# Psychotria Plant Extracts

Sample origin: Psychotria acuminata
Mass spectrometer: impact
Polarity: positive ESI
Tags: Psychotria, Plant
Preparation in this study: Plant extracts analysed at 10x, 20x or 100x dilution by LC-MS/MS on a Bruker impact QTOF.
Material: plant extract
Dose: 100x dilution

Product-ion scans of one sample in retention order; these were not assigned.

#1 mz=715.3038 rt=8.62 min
strong (>30%): 349.156 587.263 588.269
medium (5-30%): 209.107 239.119 350.155 417.176 281.147 317.118 713.317

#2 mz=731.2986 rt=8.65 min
strong (>30%): 451.186 144.081 452.189 307.143
medium (5-30%): 281.130 279.115 365.144 731.308 282.138 453.197

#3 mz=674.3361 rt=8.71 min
strong (>30%): 278.138 292.154
medium (5-30%): 164.070 279.144 280.154 335.197 166.083 293.158 304.156 281.161

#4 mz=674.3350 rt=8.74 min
strong (>30%): 278.139
medium (5-30%): 280.152 292.157 164.071 279.143 335.193 293.161 395.202 144.083 291.202

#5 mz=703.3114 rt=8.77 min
strong (>30%): 278.137 144.082 307.145 701.332
medium (5-30%): 164.071 335.194 292.155 484.222 280.152 145.079

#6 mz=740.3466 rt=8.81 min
strong (>30%): 312.123 349.149
medium (5-30%): 314.134 144.082 326.137 313.124 571.277 335.193 268.124 413.215

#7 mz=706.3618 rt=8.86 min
strong (>30%): 278.138 335.195 292.154 144.080 280.151
medium (5-30%): 293.155 310.169 279.145 164.069 336.201

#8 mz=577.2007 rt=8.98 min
strong (>30%): 247.085 274.097 545.177 501.190 169.079 275.120 546.187 502.192 527.173 351.134

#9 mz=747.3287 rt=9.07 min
strong (>30%): 188.070 381.183 221.130 352.150 144.081 139.041
medium (5-30%): 146.059 178.088 747.335 189.072

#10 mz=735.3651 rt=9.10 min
strong (>30%): 144.080 307.143 281.131 282.133
medium (5-30%): 673.339 308.150 733.347 735.363 674.346 309.161

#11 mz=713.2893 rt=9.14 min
strong (>30%): 433.176 435.195
medium (5-30%): 349.155 434.180 281.127 329.151 317.120 482.693 431.150 713.290

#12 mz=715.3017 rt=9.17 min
strong (>30%): 435.191 436.194
medium (5-30%): 281.129 349.155 437.194 263.121 279.114 350.158 317.128
weak (<5%): 221.108

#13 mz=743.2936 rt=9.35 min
strong (>30%): 287.117 457.202 281.129 559.235 395.159 263.116 435.191 463.187
medium (5-30%): 288.123 144.080

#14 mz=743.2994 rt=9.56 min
strong (>30%): 743.304 463.186
medium (5-30%): 281.132 144.075 345.147 431.159 292.155 334.131 434.170 349.160

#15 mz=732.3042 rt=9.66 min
strong (>30%): 144.081 307.145 281.131
medium (5-30%): 364.204 309.163 321.163 282.130 279.117 308.152 421.206

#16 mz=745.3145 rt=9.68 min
strong (>30%): 465.201 281.129 466.208
medium (5-30%): 419.194 421.216 282.133 223.122 701.335 363.166 670.306

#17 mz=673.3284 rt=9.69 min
strong (>30%): 281.129 251.119
medium (5-30%): 282.130 144.082 347.180 267.117 249.099 486.233 168.077 170.100

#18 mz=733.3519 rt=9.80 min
strong (>30%): 281.129 144.081
medium (5-30%): 733.362 364.198 701.332 375.171 421.210 282.134 307.149 249.139

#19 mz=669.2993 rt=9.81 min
strong (>30%): 345.158 279.113 346.161
medium (5-30%): 389.185 390.181 359.176 281.127 347.169 280.113 363.171

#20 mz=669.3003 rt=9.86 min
strong (>30%): 345.159 389.182 281.130 279.111
medium (5-30%): 346.165 390.193 280.111 316.143 359.182 534.777

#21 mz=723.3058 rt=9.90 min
strong (>30%): 373.153
medium (5-30%): 301.093 374.159 281.128 303.114 302.102 279.111 341.126 441.029 375.160

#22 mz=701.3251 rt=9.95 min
strong (>30%): 281.129 421.214 701.330 144.083
medium (5-30%): 377.183 351.171 364.202 422.212 170.096 282.133

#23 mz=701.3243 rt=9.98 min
strong (>30%): 421.212 281.127 422.216 701.329
medium (5-30%): 419.197 265.096 282.127 144.081 351.170 423.218

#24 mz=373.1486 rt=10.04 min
strong (>30%): 279.113 280.118 301.094 281.131 264.092
medium (5-30%): 221.105 302.095 341.126 268.986 219.092

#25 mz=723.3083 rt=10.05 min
strong (>30%): 373.152 301.095 374.157
medium (5-30%): 302.100 279.113 280.117 341.130 303.101 132.050 606.888

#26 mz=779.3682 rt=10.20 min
strong (>30%): 401.183
medium (5-30%): 402.182 403.190 376.165 402.135 376.213 310.148 240.099 170.090 237.905

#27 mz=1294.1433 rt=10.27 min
strong (>30%): 373.151 374.155
medium (5-30%): 303.108 282.127 304.116 281.126 321.120 886.564 1071.046 375.149

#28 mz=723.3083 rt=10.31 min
strong (>30%): 373.153 281.128 303.107
medium (5-30%): 374.154 304.113 341.125 282.130 283.127 375.172 144.081

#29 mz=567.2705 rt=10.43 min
strong (>30%): 567.274 221.107
medium (5-30%): 347.172 345.157 383.177 222.109 535.231 398.181
weak (<5%): 536.244 348.175

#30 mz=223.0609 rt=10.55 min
strong (>30%): 209.012 191.003 207.033 192.002
medium (5-30%): 208.033 211.011 119.000 196.972 218.904 175.973

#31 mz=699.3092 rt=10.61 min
strong (>30%): 419.196 281.129 351.169 420.198
medium (5-30%): 265.133 282.125 221.105 421.208 222.090 352.173

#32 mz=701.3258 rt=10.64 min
strong (>30%): 351.172 144.081
medium (5-30%): 352.170 419.201 197.106 281.127 282.116 420.203 224.130 250.084

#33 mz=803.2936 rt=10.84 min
strong (>30%): 144.081
medium (5-30%): 673.243 803.298 350.168 349.158 249.137 322.175 161.023 323.073 145.082

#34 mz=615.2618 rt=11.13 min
strong (>30%): 615.266 417.180
medium (5-30%): 222.113 154.088 401.185 418.183 244.098 513.200 583.250 481.174

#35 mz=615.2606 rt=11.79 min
strong (>30%): 615.269 401.183
medium (5-30%): 513.197 402.189 481.174 583.242 403.164 244.094 483.185 514.195

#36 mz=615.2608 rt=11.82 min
strong (>30%): 615.267
medium (5-30%): 513.200 403.164 401.183 583.242 514.204 481.172
weak (<5%): 515.205 584.246 384.181

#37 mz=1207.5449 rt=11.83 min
strong (>30%): 615.268
medium (5-30%): 616.269 617.266 616.185 704.562 410.669 618.262 158.964 704.208 401.166

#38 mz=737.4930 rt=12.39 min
strong (>30%): 737.497
medium (5-30%): 226.954 735.336 735.930 114.015 271.109 380.762 481.176 329.136 371.174

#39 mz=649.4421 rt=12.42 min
strong (>30%): 649.447
weak (<5%): 226.950 567.432 513.534 387.150 458.157 426.290 129.986 497.279 217.103

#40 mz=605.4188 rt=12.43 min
strong (>30%): 605.419
medium (5-30%): 184.891 599.978 405.394 128.956 256.193 505.210 344.971 283.272 427.763

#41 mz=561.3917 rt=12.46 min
strong (>30%): 561.396
medium (5-30%): 559.128
weak (<5%): 369.705 292.253 329.241 417.286 175.079 558.536 229.197 266.177

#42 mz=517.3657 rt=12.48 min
strong (>30%): 517.368
medium (5-30%): 226.949 330.156 339.849 158.964 220.108 385.250 157.100 312.251
weak (<5%): 393.837

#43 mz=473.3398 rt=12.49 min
strong (>30%): 473.343
medium (5-30%): 121.022 214.962 162.045 471.261 170.789 250.122 419.652 241.733 271.260

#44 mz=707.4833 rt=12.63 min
strong (>30%): 707.486
medium (5-30%): 226.948 546.764 172.137 347.264 557.262 213.145 158.964 351.218 376.105

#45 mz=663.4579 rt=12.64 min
strong (>30%): 663.466
medium (5-30%): 385.125 621.368 322.823 501.251 252.878 209.053 661.523 563.906 483.874

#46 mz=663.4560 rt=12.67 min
strong (>30%): 663.464
medium (5-30%): 661.471 226.949 309.278 535.784 617.978 115.076 185.882 380.323 457.795

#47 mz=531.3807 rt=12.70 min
strong (>30%): 531.387
weak (<5%): 336.302 285.185 415.998 204.064 447.539 454.085 379.078 202.096 319.836

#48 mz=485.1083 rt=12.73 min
strong (>30%): 485.113
medium (5-30%): 469.103 175.087 129.984 146.095 185.883 444.812 376.398 443.193 211.078

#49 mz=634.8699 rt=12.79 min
strong (>30%): 226.953 158.963
medium (5-30%): 610.727 164.938 470.090 182.958 426.299 389.873 568.163 600.354

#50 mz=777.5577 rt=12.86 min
strong (>30%): 371.157 226.951 208.084 372.160 708.423 158.969 505.837 161.971 663.459 439.144

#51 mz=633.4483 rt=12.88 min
strong (>30%): 633.454 226.950
medium (5-30%): 158.965 581.226 226.071 498.021 147.120 260.984 590.733 301.143

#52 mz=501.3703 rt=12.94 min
strong (>30%): 501.376
medium (5-30%): 226.951
weak (<5%): 499.359 425.770 182.898 451.300 247.294 268.279 331.267 362.258

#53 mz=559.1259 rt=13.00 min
strong (>30%): 559.129
medium (5-30%): 519.328 512.561 226.954 273.181 505.824 326.189 540.277 552.583 286.919

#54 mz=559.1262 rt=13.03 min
strong (>30%): 559.131
weak (<5%): 557.503 401.485 263.111 557.358 227.033 383.896 273.178 543.117 444.698

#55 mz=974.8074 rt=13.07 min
strong (>30%): 226.951 362.925
medium (5-30%): 430.915 265.965 498.915 158.964 169.167 203.956 294.946 234.055

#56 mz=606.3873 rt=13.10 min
strong (>30%): 606.395 603.439
medium (5-30%): 604.441 200.958 264.931 226.957 587.354 570.809 421.309 421.423

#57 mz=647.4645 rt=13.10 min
strong (>30%): 647.471
medium (5-30%): 301.209 645.491 499.795 606.853 380.914 627.660 477.390 438.233 174.953

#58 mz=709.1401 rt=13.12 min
strong (>30%): 709.149
medium (5-30%): 707.175 437.180 642.475 369.193 644.451 301.215 667.054 496.260 158.969

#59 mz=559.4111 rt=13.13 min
strong (>30%): 559.419
medium (5-30%): 301.213 557.433
weak (<5%): 305.114 345.779 225.010 398.007 516.702 307.881 418.507

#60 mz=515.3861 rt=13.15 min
strong (>30%): 515.391
medium (5-30%): 513.410
weak (<5%): 200.862 268.993 382.050 172.124 175.032 278.135 365.349 398.337

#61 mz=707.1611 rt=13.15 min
strong (>30%): 707.171
medium (5-30%): 226.953 705.498 628.868
weak (<5%): 692.129 606.079 424.818 704.430 251.137 453.264

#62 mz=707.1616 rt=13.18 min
strong (>30%): 707.167
weak (<5%): 301.215 227.950 226.952 705.506 437.192 556.412 287.000 436.257 533.990

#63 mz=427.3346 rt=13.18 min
strong (>30%): 427.339
medium (5-30%): 425.357 205.203
weak (<5%): 363.995 225.778 158.961 376.877 260.123 259.180 222.076

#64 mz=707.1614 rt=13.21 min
strong (>30%): 707.169 226.951
medium (5-30%): 566.410 129.989 546.341 653.160 228.970 518.368 667.110 705.497

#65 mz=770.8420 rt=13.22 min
strong (>30%): 226.952
medium (5-30%): 362.923 158.966 294.942 430.911 129.987 372.662 186.027 738.968 660.838

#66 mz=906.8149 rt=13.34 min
strong (>30%): 226.950 430.911 158.964
medium (5-30%): 362.927 498.911 634.872 227.954 432.920 904.578 294.933

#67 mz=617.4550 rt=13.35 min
strong (>30%): 617.458
medium (5-30%): 357.056 584.888 226.951 243.932 569.558 561.470 536.222 264.928 158.964

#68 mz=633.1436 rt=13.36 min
strong (>30%): 633.150
medium (5-30%): 226.950 158.964
weak (<5%): 228.950 362.922 631.461 250.856 490.909 269.166 201.211

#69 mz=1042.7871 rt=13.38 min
strong (>30%): 226.951 430.914 362.927 158.964
medium (5-30%): 566.888 498.899 362.667 420.887 339.882 193.099

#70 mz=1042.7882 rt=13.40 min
strong (>30%): 226.951 362.924
medium (5-30%): 430.913 566.894 469.910 431.912 634.865 702.856 498.906 294.945

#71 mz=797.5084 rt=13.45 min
strong (>30%): 797.514 519.291
medium (5-30%): 226.953 520.291 119.086 158.965 335.257 243.091 486.846 794.987

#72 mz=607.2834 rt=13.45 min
strong (>30%): 607.289
medium (5-30%): 547.267 461.227 460.221 548.266 459.207 506.224 462.237 519.245 158.965

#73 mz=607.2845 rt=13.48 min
strong (>30%): 607.290 547.268 461.232 460.221
medium (5-30%): 505.220 548.269 462.233 226.954 519.246 520.251

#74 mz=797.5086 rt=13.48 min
strong (>30%): 797.515 519.289
medium (5-30%): 243.090 795.547 261.225 520.302 226.958 252.880 521.293 306.891
